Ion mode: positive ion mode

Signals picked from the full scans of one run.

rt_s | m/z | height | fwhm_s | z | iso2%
481 | 520.377 | 1.6e5 | 3 | 1 | 4
481 | 333.280 | 6.0e4 | 2 | 1 | -
481 | 760.584 | 1.7e5 | 46 | - | -
481 | 542.357 | 5.7e4 | 3 | 1 | 4
482 | 406.328 | 2.0e5 | 5 | 1 | 2
482 | 338.342 | 1.0e5 | 4 | 1 | 2
483 | 488.358 | 3.4e4 | 76 | 1 | -
486 | 395.220 | 3.6e4 | 3 | 1 | 41
489 | 697.523 | 1.3e5 | 3 | 1 | 6
489 | 493.312 | 4.9e4 | 58 | - | -
489 | 581.367 | 3.3e4 | 17 | 1 | -
489 | 782.565 | 9.6e5 | 3 | 1 | 10
489 | 808.582 | 5.0e5 | 3 | 1 | 15
489 | 725.554 | 3.2e5 | 3 | 1 | 13
489 | 780.551 | 2.9e5 | 3 | 1 | -
489 | 754.535 | 1.9e5 | 3 | 1 | -
489 | 806.564 | 1.5e5 | 3 | 1 | -
489 | 832.580 | 1.3e5 | 3 | 1 | 27
489 | 804.549 | 1.3e5 | 3 | 1 | -
489 | 756.548 | 9.5e4 | 3 | 1 | -
489 | 752.521 | 7.7e4 | 3 | 1 | -
489 | 778.534 | 6.8e4 | 3 | 1 | -
489 | 723.537 | 5.6e4 | 3 | 1 | -
489 | 449.288 | 4.9e4 | 61 | 1 | -
489 | 768.564 | 4.5e4 | 3 | 1 | 12
489 | 828.550 | 4.4e4 | 3 | 1 | -
489 | 766.569 | 4.0e4 | 3 | 1 | -
489 | 405.261 | 3.9e4 | 67 | - | -
489 | 265.253 | 3.7e4 | 3 | 1 | -
489 | 782.851 | 3.5e4 | 3 | 1 | -
489 | 537.341 | 4.2e4 | 43 | - | -
492 | 196.171 | 2.2e5 | 87 | - | -
493 | 310.310 | 3.9e4 | 3 | 1 | -
494 | 284.295 | 4.2e4 | 3 | 1 | -
494 | 473.302 | 5.4e4 | 3 | - | -
497 | 336.327 | 3.6e4 | 3 | 1 | -
511 | 561.412 | 4.1e4 | 4 | 1 | 6
511 | 605.438 | 3.6e4 | 3 | 1 | -
512 | 517.385 | 3.7e4 | 4 | 1 | 6
515 | 413.266 | 7.2e5 | 4 | 1 | 2
515 | 391.286 | 7.3e4 | 4 | 1 | 8
515 | 413.474 | 3.5e4 | 3 | 1 | -
525 | 338.342 | 1.1e6 | 3 | 1 | 1
570 | 279.094 | 4.4e4 | 1 | - | -
573 | 553.388 | 2.8e5 | 4 | 1 | 7
573 | 531.409 | 1.4e5 | 4 | 1 | 7
613 | 429.372 | 3.4e4 | 4 | - | -
630 | 397.190 | 1.1e5 | 3 | - | -
630 | 369.352 | 4.1e4 | 1 | - | -
630 | 279.095 | 4.1e4 | 2 | - | -
635 | 147.105 | 3.2e4 | 2 | - | -
635 | 144.984 | 1.8e6 | 2 | 1 | 42
635 | 103.956 | 9.5e5 | 2 | 1 | 42
635 | 493.312 | 9.0e4 | 3 | 1 | 3
635 | 537.337 | 8.4e4 | 2 | 1 | -
635 | 581.365 | 7.2e4 | 2 | 1 | -
635 | 449.286 | 6.9e4 | 3 | 1 | -
635 | 413.266 | 6.4e4 | 2 | 1 | -
635 | 405.261 | 5.3e4 | 3 | 1 | -
635 | 625.391 | 4.9e4 | 2 | 1 | 6
635 | 124.088 | 3.8e5 | 6 | - | -
635 | 226.952 | 6.8e4 | 2 | - | -
635 | 165.114 | 3.6e4 | 2 | - | -
635 | 158.964 | 3.5e4 | 3 | - | -
635 | 850.552 | 5.2e5 | 1 | 1 | 11
635 | 848.541 | 2.6e5 | 1 | 1 | -
635 | 876.564 | 1.5e5 | 1 | 1 | -
635 | 822.524 | 1.1e5 | 1 | 1 | -
635 | 828.548 | 9.0e4 | 2 | 1 | -
635 | 854.559 | 8.4e4 | 2 | 1 | 26
635 | 874.552 | 5.9e4 | 1 | - | -
635 | 261.130 | 4.8e4 | 2 | - | -
635 | 802.535 | 4.5e4 | 2 | - | -
635 | 305.157 | 4.3e4 | 2 | - | -
636 | 782.565 | 2.5e6 | 2 | 1 | 30
636 | 780.551 | 1.2e6 | 2 | 1 | -
636 | 808.580 | 8.9e5 | 2 | 1 | -
636 | 806.564 | 4.8e5 | 2 | 1 | -
636 | 754.535 | 4.0e5 | 2 | 1 | -
636 | 832.578 | 3.0e5 | 2 | 1 | -
636 | 756.546 | 1.7e5 | 2 | 1 | -
636 | 804.548 | 1.7e5 | 2 | 1 | -
636 | 798.538 | 1.5e5 | 1 | - | -
636 | 834.590 | 1.3e5 | 2 | 1 | -
636 | 782.846 | 8.1e4 | 1 | - | -
636 | 349.181 | 7.1e4 | 2 | 1 | -
636 | 230.141 | 7.0e4 | 5 | - | -
636 | 288.920 | 6.8e4 | 1 | - | -
636 | 766.569 | 5.8e4 | 2 | - | -
636 | 790.560 | 3.7e4 | 2 | 1 | -
636 | 780.833 | 3.4e4 | 1 | - | -
636 | 810.596 | 5.2e5 | 2 | 1 | -
636 | 214.918 | 3.4e5 | 2 | 1 | -
636 | 830.560 | 6.6e4 | 2 | 1 | -
636 | 794.592 | 6.3e4 | 3 | - | -
636 | 239.966 | 6.2e4 | 2 | - | -
636 | 778.545 | 5.1e4 | 1 | 2 | -
636 | 836.608 | 4.9e4 | 3 | 1 | -
636 | 758.849 | 4.5e4 | 2 | - | -
636 | 796.587 | 4.4e4 | 1 | - | -
636 | 198.939 | 4.2e4 | 1 | - | -
636 | 728.523 | 3.4e4 | 2 | 1 | 59
636 | 760.583 | 3.8e6 | 2 | 1 | 7
636 | 758.567 | 2.1e6 | 2 | 1 | -
636 | 786.596 | 1.2e6 | 2 | 1 | 21
636 | 732.553 | 6.5e5 | 2 | 1 | -
636 | 399.768 | 3.6e5 | 2 | 2 | -
636 | 478.330 | 2.8e5 | 2 | 1 | 4
636 | 734.565 | 2.1e5 | 2 | 1 | -
636 | 746.592 | 2.0e5 | 2 | 1 | 14
636 | 398.762 | 1.9e5 | 2 | 2 | -
636 | 812.607 | 1.6e5 | 2 | - | -
636 | 760.861 | 1.4e5 | 2 | - | -
636 | 768.576 | 1.3e5 | 2 | 1 | -
636 | 412.776 | 1.2e5 | 2 | 2 | -
636 | 504.344 | 1.1e5 | 2 | 1 | -
636 | 385.753 | 9.0e4 | 2 | 2 | -
636 | 703.569 | 8.6e4 | 2 | 1 | -
636 | 744.582 | 8.1e4 | 2 | 1 | -
636 | 772.612 | 6.8e4 | 2 | 1 | 74
636 | 411.768 | 6.2e4 | 2 | 2 | -
636 | 391.779 | 5.0e4 | 1 | 2 | -
636 | 506.358 | 5.0e4 | 2 | 1 | -
636 | 706.536 | 4.9e4 | 2 | 1 | -
636 | 464.747 | 4.6e4 | 2 | 2 | -
636 | 424.778 | 4.6e4 | 2 | 2 | -
636 | 718.568 | 4.5e4 | 2 | 1 | -
636 | 813.680 | 4.4e4 | 2 | - | -
636 | 392.778 | 4.1e4 | 2 | - | -
636 | 705.587 | 4.0e4 | 2 | - | -
636 | 724.519 | 4.0e4 | 2 | - | -
636 | 232.927 | 3.9e4 | 2 | - | -
636 | 184.072 | 3.8e4 | 2 | - | -
636 | 844.526 | 3.7e4 | 2 | - | -
636 | 319.193 | 3.6e4 | 2 | - | -
636 | 814.635 | 3.6e4 | 2 | - | -
636 | 321.210 | 3.4e4 | 2 | 1 | -
636 | 410.760 | 3.3e4 | 2 | 2 | -
637 | 139.988 | 3.1e5 | 3 | - | -
637 | 141.984 | 1.2e5 | 2 | - | -
637 | 230.889 | 6.0e4 | 2 | - | -
637 | 98.962 | 5.9e4 | 3 | - | -
637 | 271.916 | 5.8e4 | 2 | - | -
637 | 137.987 | 7.5e4 | 4 | 1 | -
637 | 96.962 | 5.3e4 | 6 | - | -
638 | 169.977 | 3.7e4 | 23 | - | -
638 | 131.930 | 3.2e4 | 3 | - | -
638 | 124.088 | 6.3e4 | 5 | - | -
638 | 172.957 | 5.2e4 | 3 | - | -
639 | 128.951 | 2.7e5 | 34 | - | -
639 | 142.976 | 4.4e4 | 8 | - | -
639 | 89.508 | 4.9e4 | 17 | - | -
640 | 158.963 | 9.0e4 | 15 | - | -
641 | 97.992 | 6.8e4 | 15 | - | -
642 | 130.967 | 3.4e5 | 14 | - | -
642 | 125.987 | 2.4e5 | 18 | - | -
654 | 154.990 | 7.2e4 | 38 | 1 | -
655 | 113.964 | 4.0e5 | 39 | 1 | -
660 | 214.919 | 1.1e6 | 1 | - | -
660 | 84.959 | 8.6e5 | 1 | - | -
660 | 298.044 | 8.8e4 | 1 | - | -
660 | 279.094 | 5.6e4 | 1 | - | -
660 | 241.981 | 3.6e4 | 2 | - | -
661 | 141.960 | 3.1e5 | 42 | - | -
661 | 182.985 | 4.2e4 | 27 | - | -
690 | 214.919 | 9.5e5 | 1 | 1 | -
690 | 84.960 | 9.1e5 | 1 | 1 | -
690 | 344.878 | 1.8e5 | 3 | - | -
690 | 298.044 | 1.1e5 | 1 | 1 | -
690 | 238.885 | 1.0e5 | 2 | - | -
690 | 232.929 | 9.0e4 | 2 | - | -
690 | 316.054 | 3.8e4 | 1 | - | -
690 | 241.979 | 3.3e4 | 2 | - | -
